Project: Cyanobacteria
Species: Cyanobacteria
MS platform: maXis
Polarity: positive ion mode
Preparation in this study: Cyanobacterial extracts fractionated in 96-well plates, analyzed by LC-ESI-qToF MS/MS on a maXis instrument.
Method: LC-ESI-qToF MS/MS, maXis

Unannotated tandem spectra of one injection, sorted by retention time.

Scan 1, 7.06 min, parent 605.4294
strong (>30%): 605.423
medium (5-30%): 603.541 584.090 539.292 517.302 334.234 333.238 332.231 331.223 291.157

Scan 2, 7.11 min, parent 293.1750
strong (>30%): 293.173
medium (5-30%): 291.233 291.196 226.953 181.046 160.136 135.117
weak (<5%): 273.153 158.965 119.090

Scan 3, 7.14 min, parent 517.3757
strong (>30%): 517.371
medium (5-30%): 449.490 403.200 395.055 318.978 271.150 270.321 232.133 225.081 219.961

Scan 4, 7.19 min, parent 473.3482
strong (>30%): 473.343
medium (5-30%): 452.949 446.268 424.230 411.104 353.200 341.685 321.253 249.080 225.181

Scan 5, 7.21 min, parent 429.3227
strong (>30%): 429.317
medium (5-30%): 361.246 352.385 331.224 315.231 266.091 226.951 217.066 203.188 158.964

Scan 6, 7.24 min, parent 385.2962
strong (>30%): 385.293
medium (5-30%): 383.253 269.100 137.056
weak (<5%): 376.154 289.110 197.073 182.957 141.164 140.041

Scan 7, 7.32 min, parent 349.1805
strong (>30%): 349.178
medium (5-30%): 347.211 347.184 301.169 263.161 261.153 222.119 221.117 215.106 177.169

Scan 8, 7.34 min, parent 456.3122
strong (>30%): 456.309
medium (5-30%): 453.794 415.328 362.129 327.207 312.165 309.215 269.102 189.160 153.075

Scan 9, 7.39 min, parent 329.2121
strong (>30%): 329.209
medium (5-30%): 327.267 205.042 185.092
weak (<5%): 327.310 311.153 295.172 286.311 135.078 119.089

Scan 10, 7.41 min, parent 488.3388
strong (>30%): 288.157 274.141
medium (5-30%): 488.332 470.323 306.170 289.160 275.144 259.150 258.145 245.140

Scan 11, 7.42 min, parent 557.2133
strong (>30%): 557.208
medium (5-30%): 477.283 346.251 295.227 235.139 213.042 196.171 193.124 119.086 100.995

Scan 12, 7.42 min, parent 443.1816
strong (>30%): 443.176 363.250
medium (5-30%): 441.303 364.256 361.243 330.190 329.254 250.149 249.147 237.146

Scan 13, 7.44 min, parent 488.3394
strong (>30%): 288.156 274.142
medium (5-30%): 488.335 470.323 306.167 289.162 275.145 258.144 245.137
weak (<5%): 276.143

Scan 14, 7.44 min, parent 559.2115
strong (>30%): 559.207 557.206
medium (5-30%): 478.286 477.277 407.211 274.136 193.123 167.055 143.107
weak (<5%): 135.080

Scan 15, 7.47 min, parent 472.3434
strong (>30%): 472.339
medium (5-30%): 470.325
weak (<5%): 470.409 469.410 309.204 283.113 274.141 269.102 258.151 200.951

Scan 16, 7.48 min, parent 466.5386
strong (>30%): 466.532 266.176 128.107
medium (5-30%): 416.315 290.217 289.212 262.176 261.223 222.151 110.096

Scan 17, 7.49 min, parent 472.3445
strong (>30%): 472.340
medium (5-30%): 470.324
weak (<5%): 425.137 413.303 321.247 309.200 294.950 274.147 248.964 186.919

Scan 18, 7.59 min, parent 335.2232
strong (>30%): 333.240 319.299 207.135 151.072
medium (5-30%): 335.221 301.291 288.154 211.207 208.137 122.065

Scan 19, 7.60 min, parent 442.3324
strong (>30%): 440.435 440.238 414.298 376.326 353.937 306.888 288.917 285.137 238.911 145.100

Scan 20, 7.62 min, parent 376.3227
strong (>30%): 333.159 298.335 285.181 279.241 278.146 267.167 249.913 247.055 176.148 119.084

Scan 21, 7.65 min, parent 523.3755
strong (>30%): 523.372 273.181
medium (5-30%): 458.938 401.780 274.186 273.121 270.954 240.181 190.166 135.080

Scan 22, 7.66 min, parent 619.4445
strong (>30%): 617.854 578.333 523.385 370.268 367.195 351.195 333.203 274.140 212.209 167.094

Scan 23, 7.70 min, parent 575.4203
strong (>30%): 534.068 426.229 350.400 330.889 311.030 303.186 273.170 259.025 171.118 157.098

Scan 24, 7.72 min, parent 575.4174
strong (>30%): 575.413
medium (5-30%): 469.202 357.214 349.165 319.234 257.046 213.158 192.976 137.112
weak (<5%): 455.329

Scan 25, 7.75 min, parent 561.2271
strong (>30%): 561.222 559.224
medium (5-30%): 559.363 484.066 479.302 323.191 319.224 251.107 247.243 105.072

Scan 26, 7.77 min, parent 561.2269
strong (>30%): 561.221 559.222
medium (5-30%): 558.214 479.298 235.131 193.120 157.101
weak (<5%): 497.292 288.922 155.101

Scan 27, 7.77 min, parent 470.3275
strong (>30%): 470.323
medium (5-30%): 468.802 468.543 468.271 467.801 467.538 467.295 389.275 358.196 180.082

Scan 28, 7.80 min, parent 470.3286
strong (>30%): 470.324
medium (5-30%): 468.541 467.534
weak (<5%): 461.927 407.296 389.268 362.231 351.284 294.096 264.124

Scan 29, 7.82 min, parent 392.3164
strong (>30%): 392.314 374.303 250.177 221.176
medium (5-30%): 390.298 375.301 267.162 262.178 222.181 177.124

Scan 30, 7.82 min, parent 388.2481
strong (>30%): 388.246
medium (5-30%): 385.288 374.309 320.224 307.228 283.181 273.180 248.151 149.119 148.113

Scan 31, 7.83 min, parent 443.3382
strong (>30%): 443.334
medium (5-30%): 441.271 410.774 382.664 363.949 343.210 307.750 293.213 279.206 241.193

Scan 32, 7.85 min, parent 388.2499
strong (>30%): 388.246
medium (5-30%): 386.371 385.279 332.342 319.761 303.231 271.226 262.179 220.165 163.091

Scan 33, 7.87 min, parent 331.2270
strong (>30%): 331.224
medium (5-30%): 329.201 322.043 313.281 284.160 274.167 271.268 261.259 162.142 147.005

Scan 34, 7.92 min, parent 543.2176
strong (>30%): 541.212
medium (5-30%): 541.341 474.177 473.137 452.090 451.328 388.043 279.116 135.053 108.080

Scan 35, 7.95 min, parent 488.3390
strong (>30%): 488.333 470.322
medium (5-30%): 471.329 440.313 438.298 358.198 288.157 274.139 272.125 246.109

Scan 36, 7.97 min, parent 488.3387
strong (>30%): 488.334 470.325
medium (5-30%): 471.325 439.296 438.299 295.187 288.158 274.141 246.110 244.129

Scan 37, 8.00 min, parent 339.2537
strong (>30%): 339.250
medium (5-30%): 337.097 273.181 237.146 207.133 153.089 151.075
weak (<5%): 277.300 253.171 195.127

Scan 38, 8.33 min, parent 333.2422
strong (>30%): 333.241
weak (<5%): 331.342 331.229 331.168 313.280 305.266 303.110 272.174 235.136 123.116

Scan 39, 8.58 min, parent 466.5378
strong (>30%): 466.536
medium (5-30%): 436.306 428.245 385.828 385.183 353.287 311.034 308.023 293.169 220.104

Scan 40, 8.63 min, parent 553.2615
strong (>30%): 553.256
medium (5-30%): 551.400 538.262 530.326 497.332 401.265 376.907 280.191 265.167 232.923

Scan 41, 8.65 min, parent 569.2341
strong (>30%): 569.230
medium (5-30%): 438.854 430.916 362.930 300.127 294.941 229.952 226.952 158.967 154.000

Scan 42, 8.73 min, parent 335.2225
strong (>30%): 335.219 333.241
medium (5-30%): 333.279 245.191 239.244 233.154 223.095 211.057 169.096 135.118

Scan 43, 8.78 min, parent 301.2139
strong (>30%): 301.212
medium (5-30%): 258.249 222.226
weak (<5%): 299.304 258.278 257.249 239.241 198.248 181.120 122.054

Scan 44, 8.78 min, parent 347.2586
strong (>30%): 347.257
medium (5-30%): 345.329 345.285 345.242 321.236 304.980 303.207 301.200 189.029 131.923

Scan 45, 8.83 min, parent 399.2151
strong (>30%): 399.212
weak (<5%): 397.424 373.261 359.286 333.238 328.007 217.052 213.205 133.989 100.074

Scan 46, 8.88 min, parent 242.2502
strong (>30%): 242.248
medium (5-30%): 239.123 228.924 225.884 219.044 217.034 190.133 187.137 135.052 113.099

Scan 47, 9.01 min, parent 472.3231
strong (>30%): 472.319
medium (5-30%): 197.182 144.987
weak (<5%): 469.434 427.104 391.143 351.190 298.165 287.076 159.025

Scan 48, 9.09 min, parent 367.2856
strong (>30%): 367.281 301.212
medium (5-30%): 348.262 314.844 312.718 302.213 242.100 233.236 230.155 124.048

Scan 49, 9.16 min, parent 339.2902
strong (>30%): 339.287
medium (5-30%): 337.323 337.106 319.754 301.213 299.235 259.131 236.215 205.097 155.176

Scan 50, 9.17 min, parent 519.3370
strong (>30%): 517.314 516.399 449.285 333.196 323.145 307.161 270.326 251.124 204.001 179.058

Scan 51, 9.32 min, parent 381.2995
strong (>30%): 381.297
medium (5-30%): 379.173 357.183 350.277 339.004 338.345 324.149 226.960 125.096 109.104

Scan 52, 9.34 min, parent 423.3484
strong (>30%): 423.344
medium (5-30%): 420.348 359.217 355.286 313.206 277.293 220.936 184.881 175.214

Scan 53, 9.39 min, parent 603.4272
strong (>30%): 603.422
medium (5-30%): 601.457 593.299 378.227 375.210
weak (<5%): 560.683 227.962 227.742 184.892 158.972

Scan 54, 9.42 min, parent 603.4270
strong (>30%): 603.422
medium (5-30%): 601.411 319.230
weak (<5%): 570.315 566.888 535.353 526.240 320.231 225.098 153.983

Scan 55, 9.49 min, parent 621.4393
strong (>30%): 619.411 618.366 589.534 575.388 545.378 375.232 293.751 263.125 252.877 226.952

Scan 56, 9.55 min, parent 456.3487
strong (>30%): 456.343
medium (5-30%): 453.292 426.331 401.221 377.317 266.094 185.889 177.092 148.078 128.153

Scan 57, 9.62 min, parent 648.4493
strong (>30%): 648.443
medium (5-30%): 645.373 645.328 607.402 521.289 377.243 263.135 226.952 125.946
weak (<5%): 417.301

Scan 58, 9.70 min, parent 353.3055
strong (>30%): 353.302
medium (5-30%): 331.302
weak (<5%): 313.292 296.285 295.282 288.929 238.109 168.122 113.078 99.063

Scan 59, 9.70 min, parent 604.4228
strong (>30%): 604.419
medium (5-30%): 601.394 405.258 400.819 377.325 280.165 237.143 173.024 168.928 147.126

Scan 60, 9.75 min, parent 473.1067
strong (>30%): 473.103 471.103 172.116
medium (5-30%): 471.342 450.361 377.271 286.037 270.024 125.839 116.052

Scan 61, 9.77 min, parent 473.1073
strong (>30%): 473.103 471.105
medium (5-30%): 471.328 470.350 395.160 286.036 282.277 268.030 172.114 116.050

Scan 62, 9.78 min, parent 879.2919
strong (>30%): 473.099 471.106
medium (5-30%): 608.895 475.097 474.112 472.109 226.949 219.171 172.114 116.053

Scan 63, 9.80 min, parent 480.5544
strong (>30%): 480.548
medium (5-30%): 478.495 478.090 477.246 461.491 450.242 379.303 242.273 170.073 165.052

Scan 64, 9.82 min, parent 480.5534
strong (>30%): 480.548
medium (5-30%): 478.497 465.467 311.301 297.215 271.321 270.122 184.892 180.069 156.062

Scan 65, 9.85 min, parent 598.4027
strong (>30%): 598.394
medium (5-30%): 595.400 581.736 471.105 468.835 362.931 303.179 295.220 255.071 226.950

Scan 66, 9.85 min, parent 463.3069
strong (>30%): 463.300 242.283
medium (5-30%): 445.827 438.266 432.770 432.265 361.731 341.299 158.966 135.059

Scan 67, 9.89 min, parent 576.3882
strong (>30%): 576.383
medium (5-30%): 573.420
weak (<5%): 573.252 515.937 365.256 320.249 306.893 226.948 210.121 158.965

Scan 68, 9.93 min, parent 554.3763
strong (>30%): 554.372
medium (5-30%): 551.527 551.352 543.883 535.542 471.123 417.239 307.174 251.111 111.116

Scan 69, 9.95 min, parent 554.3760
strong (>30%): 554.371
medium (5-30%): 551.893 417.236
weak (<5%): 551.339 543.379 520.359 429.306 420.885 189.103 144.078

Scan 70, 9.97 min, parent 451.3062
strong (>30%): 451.303
medium (5-30%): 449.286 430.356 252.880 201.165
weak (<5%): 405.839 388.796 265.131 195.826 168.080

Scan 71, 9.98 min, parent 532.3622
strong (>30%): 532.356
medium (5-30%): 530.368 529.364 522.381 395.893 373.718 362.939 341.350 239.087 203.103

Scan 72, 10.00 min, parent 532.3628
strong (>30%): 532.358
medium (5-30%): 530.510 530.379 521.869 521.367 471.312 465.218 400.364 382.854 161.092

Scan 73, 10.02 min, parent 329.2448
strong (>30%): 329.244
medium (5-30%): 327.143 286.283 268.274
weak (<5%): 304.286 259.862 202.930 158.977 143.847 74.961

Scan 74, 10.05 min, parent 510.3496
strong (>30%): 510.345 508.582
weak (<5%): 507.870 479.403 472.839 425.794 308.889 226.952 180.125 158.964

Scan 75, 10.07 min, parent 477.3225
strong (>30%): 477.319
medium (5-30%): 475.419 475.326 474.810 330.253 307.929 284.305 256.294 237.159 137.022

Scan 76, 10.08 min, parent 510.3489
strong (>30%): 510.346 508.580
medium (5-30%): 508.707 506.501 499.349 489.834 487.814 233.169 183.208 135.007

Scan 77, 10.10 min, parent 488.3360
strong (>30%): 488.333
medium (5-30%): 486.348 485.294 477.842 477.347 392.410 349.354 260.090 232.125 182.086

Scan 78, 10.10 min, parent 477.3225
strong (>30%): 475.327 475.236 474.789 469.469 461.492 365.819 236.230 229.235 228.229 227.049

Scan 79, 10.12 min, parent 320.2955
strong (>30%): 320.292
medium (5-30%): 252.872 211.134 193.120 184.891 167.112
weak (<5%): 279.236 274.190 203.921 185.881

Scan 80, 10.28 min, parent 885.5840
strong (>30%): 496.302 495.299 413.267
medium (5-30%): 496.571 495.567 494.566 414.267 411.472 410.473
weak (<5%): 415.267

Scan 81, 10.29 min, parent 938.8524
strong (>30%): 467.534 466.532
medium (5-30%): 468.537 426.011 413.261 352.830 226.954 158.972 149.027
weak (<5%): 206.001

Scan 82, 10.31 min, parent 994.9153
strong (>30%): 523.600 522.598
medium (5-30%): 994.902 855.831 569.379 524.600 495.315 451.384 362.934 226.952

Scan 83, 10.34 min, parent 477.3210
strong (>30%): 477.316
medium (5-30%): 475.800 474.815 457.319 365.196 346.255 305.134 270.322 228.266 166.089

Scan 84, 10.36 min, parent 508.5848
strong (>30%): 508.582
medium (5-30%): 506.327 343.808 329.233 298.306 256.300 226.961 184.890 171.038 158.970

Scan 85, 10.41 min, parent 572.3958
strong (>30%): 572.391
medium (5-30%): 460.278 414.837 400.246 367.271 291.718 288.119 248.132 202.119 147.080

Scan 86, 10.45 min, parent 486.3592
strong (>30%): 486.356
medium (5-30%): 484.366 274.141 226.950
weak (<5%): 443.791 421.790 374.233 216.921 184.892 158.971

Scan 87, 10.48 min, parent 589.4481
strong (>30%): 589.444
medium (5-30%): 587.405 531.334 521.339 456.839 451.374 386.809 368.301 226.952 177.093

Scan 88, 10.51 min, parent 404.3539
strong (>30%): 404.350
medium (5-30%): 402.256 305.127 293.162 238.906 226.959 225.143 198.969 184.884 132.993

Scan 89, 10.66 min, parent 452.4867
strong (>30%): 452.481
medium (5-30%): 450.502 449.341 391.325 387.127 381.293 266.864 229.856 228.226 200.198

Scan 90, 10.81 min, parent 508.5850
strong (>30%): 508.584 506.530
medium (5-30%): 306.900 236.241 226.954 184.888
weak (<5%): 506.604 488.519 468.315 461.205

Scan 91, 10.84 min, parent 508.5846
strong (>30%): 508.583
medium (5-30%): 506.531 505.511 372.247 362.936 282.321 280.312 256.307 243.956 226.948

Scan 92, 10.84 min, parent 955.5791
strong (>30%): 955.568
medium (5-30%): 566.775 538.614 501.412 466.533 438.501 430.911 424.460 362.933 226.953

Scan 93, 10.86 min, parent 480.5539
strong (>30%): 480.551
weak (<5%): 464.517 393.134 329.183 256.296 252.102 226.956 196.116 176.939 156.951

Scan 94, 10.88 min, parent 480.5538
strong (>30%): 480.550
weak (<5%): 478.535 478.495 441.299 441.134 413.276 336.405 242.289 226.961 133.095

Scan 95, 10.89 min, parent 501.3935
strong (>30%): 501.391 226.951
medium (5-30%): 499.523 498.535 467.299 389.863 362.927 320.868 294.937 227.957

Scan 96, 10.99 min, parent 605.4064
strong (>30%): 605.402 603.409
medium (5-30%): 579.841 545.384 433.253 362.928 226.950 225.078 197.087 189.048

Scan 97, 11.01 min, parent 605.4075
strong (>30%): 605.401
medium (5-30%): 603.433 545.378 493.264 488.771 433.269 226.952 225.077 207.063 161.059

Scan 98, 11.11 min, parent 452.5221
strong (>30%): 452.521
medium (5-30%): 450.510 383.303 320.862 242.295 237.149 226.947 213.231 187.042 181.097

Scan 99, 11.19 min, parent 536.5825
strong (>30%): 536.576 314.172
medium (5-30%): 534.343 520.580 504.311 481.564 353.259 344.760 284.294 282.307

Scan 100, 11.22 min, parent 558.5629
strong (>30%): 558.558
medium (5-30%): 556.542 556.407 556.345 555.891 555.840 443.205 330.141 243.064 226.952

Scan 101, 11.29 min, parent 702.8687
strong (>30%): 566.889 430.916 362.925 226.951
medium (5-30%): 700.553 700.477 634.880 498.897 432.921 158.964

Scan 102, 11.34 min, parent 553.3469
strong (>30%): 498.282 497.277
medium (5-30%): 499.284 442.219 441.218
weak (<5%): 550.613

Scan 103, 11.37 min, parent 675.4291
strong (>30%): 675.423
medium (5-30%): 673.530 661.474 511.192 494.560 362.921 296.161 263.126 226.950 200.959

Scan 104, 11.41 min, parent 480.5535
strong (>30%): 480.549
weak (<5%): 441.292 385.784 320.872 255.290 242.290 226.947 210.146 210.117 158.965

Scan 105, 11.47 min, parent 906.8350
strong (>30%): 226.952
medium (5-30%): 904.565 770.854 702.869 634.878 625.282 494.569 430.913 362.930 228.953

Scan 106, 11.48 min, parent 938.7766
strong (>30%): 430.914 226.950
medium (5-30%): 770.869 702.863 566.880 498.898 495.566 494.565 419.060 362.932

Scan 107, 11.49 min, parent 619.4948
strong (>30%): 619.492 617.472
medium (5-30%): 617.425 616.458 585.357 581.474 481.452 282.316 226.952 158.964

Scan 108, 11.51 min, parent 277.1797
strong (>30%): 277.177
medium (5-30%): 275.142 256.063 254.063 238.054 236.049 235.136 212.133 212.014 201.987

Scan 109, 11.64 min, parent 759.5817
strong (>30%): 759.575 226.953
medium (5-30%): 755.443 647.446 583.874 535.323 494.561 420.896 284.813 242.921

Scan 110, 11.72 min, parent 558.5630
strong (>30%): 558.555
medium (5-30%): 556.853 556.355 555.613 498.904 430.913 396.079 352.891 226.950 216.917

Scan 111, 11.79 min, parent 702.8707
strong (>30%): 430.914 362.922 226.951 158.962
medium (5-30%): 568.903 566.882 498.900 480.303 294.940 227.955

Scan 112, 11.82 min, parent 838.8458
strong (>30%): 702.860 634.875 566.892 498.899 430.914 226.951
medium (5-30%): 770.853 567.891 362.922 158.964

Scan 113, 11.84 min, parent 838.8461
strong (>30%): 702.866 634.872 566.890 430.912 362.928 226.951 158.964
medium (5-30%): 567.898 498.902 294.938

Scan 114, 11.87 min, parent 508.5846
strong (>30%): 508.578
medium (5-30%): 506.552 506.527 469.319 408.453 371.166 283.308 282.316 255.294 226.952

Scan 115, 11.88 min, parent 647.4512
strong (>30%): 647.443
medium (5-30%): 645.499 645.433 609.512 535.327 379.913 232.916 226.952 211.057 130.159

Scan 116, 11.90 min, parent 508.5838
strong (>30%): 508.581
medium (5-30%): 506.558 506.529 492.550 440.142 372.166 273.798 270.312 258.292 226.950

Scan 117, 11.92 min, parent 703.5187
strong (>30%): 703.513 430.915
medium (5-30%): 591.387 566.891 498.902 479.265 362.927 226.953 158.965
weak (<5%): 592.395

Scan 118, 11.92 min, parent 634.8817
strong (>30%): 430.915 362.928 226.950 158.964
medium (5-30%): 536.585 498.941 431.916 363.934 311.298 227.959
